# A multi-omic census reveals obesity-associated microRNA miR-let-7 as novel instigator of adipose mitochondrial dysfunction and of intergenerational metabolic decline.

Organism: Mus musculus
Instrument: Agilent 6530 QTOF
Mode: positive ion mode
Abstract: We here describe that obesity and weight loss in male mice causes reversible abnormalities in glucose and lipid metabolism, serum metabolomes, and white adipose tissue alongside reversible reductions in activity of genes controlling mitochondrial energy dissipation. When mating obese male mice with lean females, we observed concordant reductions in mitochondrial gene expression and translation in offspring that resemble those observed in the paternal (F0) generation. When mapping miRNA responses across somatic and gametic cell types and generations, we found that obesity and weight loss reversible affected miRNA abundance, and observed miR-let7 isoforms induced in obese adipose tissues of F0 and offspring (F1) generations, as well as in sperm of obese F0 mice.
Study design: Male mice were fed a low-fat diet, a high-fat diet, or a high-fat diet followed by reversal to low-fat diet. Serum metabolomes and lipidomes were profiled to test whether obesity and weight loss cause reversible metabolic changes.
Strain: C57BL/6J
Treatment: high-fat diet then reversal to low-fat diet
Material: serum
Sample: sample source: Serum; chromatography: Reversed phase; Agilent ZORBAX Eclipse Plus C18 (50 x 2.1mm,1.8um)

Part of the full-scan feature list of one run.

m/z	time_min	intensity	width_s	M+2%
158.083	4.19	2.8e3	2	-
225.110	4.19	1.7e3	4	-
113.060	4.19	1.5e3	2	-
154.969	4.19	1.1e3	11	-
225.112	4.19	1.4e3	2	-
81.938	4.19	1.3e3	11	-
166.085	4.19	1.0e3	6	-
245.182	4.19	9.1e2	2	-
159.006	4.19	8.9e2	3	-
276.128	4.20	2.3e3	3	-
167.012	4.20	1.2e3	6	-
227.172	4.20	1.1e3	5	-
275.115	4.20	1.1e3	4	-
217.105	4.20	1.0e3	3	-
263.077	4.20	9.6e2	5	-
403.153	4.20	7.3e2	3	-
274.111	4.21	3.1e3	3	-
333.116	4.21	2.3e3	2	-
160.098	4.21	1.4e3	3	-
145.046	4.21	1.0e3	5	-
285.997	4.21	1.0e3	1	-
196.989	4.21	9.1e2	2	-
146.979	4.21	7.3e2	5	-
472.779	4.21	3.9e3	2	-
310.979	4.21	2.5e3	2	-
320.182	4.21	1.1e3	5	-
253.979	4.21	1.0e3	1	-
223.988	4.21	9.7e2	2	-
116.071	4.21	7.5e2	5	-
249.156	4.22	1.2e3	3	-
89.060	4.22	8.1e2	2	-
181.083	4.22	7.2e2	1	-
114.087	4.22	3.8e3	2	-
340.185	4.22	3.4e3	2	-
553.232	4.22	2.1e3	2	-
173.126	4.22	1.2e3	2	-
144.066	4.22	1.1e3	3	-
141.091	4.22	8.9e2	3	-
542.259	4.22	7.7e2	1	-
575.209	4.23	2.9e3	2	-
284.112	4.23	2.3e3	2	-
263.138	4.23	1.1e3	5	-
437.202	4.23	1.0e3	4	-
913.390	4.23	8.7e2	2	-
560.226	4.23	2.5e3	3	-
839.834	4.23	2.4e3	3	-
972.439	4.23	1.8e3	1	-
240.142	4.23	1.5e3	3	-
919.361	4.23	7.6e2	2	-
843.343	4.23	6.9e2	3	-
565.554	4.24	3.8e3	2	-
823.755	4.24	3.6e3	3	-
662.308	4.24	3.1e3	2	-
847.828	4.24	2.7e3	2	-
555.571	4.24	2.4e3	2	-
424.670	4.24	1.7e3	3	-
825.257	4.24	1.5e3	3	-
420.675	4.24	1.3e3	2	-
554.907	4.24	1.1e3	2	-
950.456	4.24	1.1e3	2	-
810.903	4.24	1.0e3	2	-
417.184	4.24	1.0e3	3	-
498.254	4.24	4.0e3	2	-
879.442	4.24	2.9e3	2	-
440.224	4.24	1.9e3	1	-
560.569	4.24	1.5e3	2	-
72.081	4.24	7.6e2	6	-
509.220	4.25	9.6e2	2	-
147.077	4.25	9.6e2	8	-
837.235	4.25	7.6e2	3	-
830.245	4.26	4.2e3	3	-
773.288	4.26	2.3e3	3	-
748.153	4.26	2.2e3	3	-
599.126	4.26	2.2e3	2	-
621.230	4.26	1.8e3	2	-
718.322	4.26	1.5e3	3	-
656.320	4.26	1.4e3	3	-
599.323	4.26	1.4e3	2	-
997.201	4.26	1.2e3	3	-
849.220	4.26	9.4e2	4	-
841.235	4.26	8.1e2	2	-
842.839	4.26	7.9e2	3	-
748.399	4.26	3.7e3	3	-
837.730	4.26	1.6e3	3	-
486.917	4.26	1.6e3	1	-
103.040	4.26	1.1e3	2	-
563.235	4.26	9.7e2	2	-
456.244	4.26	7.9e2	1	-
840.215	4.26	7.5e2	3	-
598.924	4.27	2.1e3	3	-
735.777	4.27	1.5e3	3	-
740.358	4.27	1.5e3	2	-
473.269	4.27	1.2e3	2	-
425.166	4.27	7.0e2	2	-
569.285	4.27	1.9e3	3	-
76.040	4.27	1.8e3	2	-
597.784	4.27	1.7e3	2	-
550.325	4.27	9.2e2	2	-
261.132	4.27	8.2e2	5	-
283.177	4.27	7.1e2	2	-
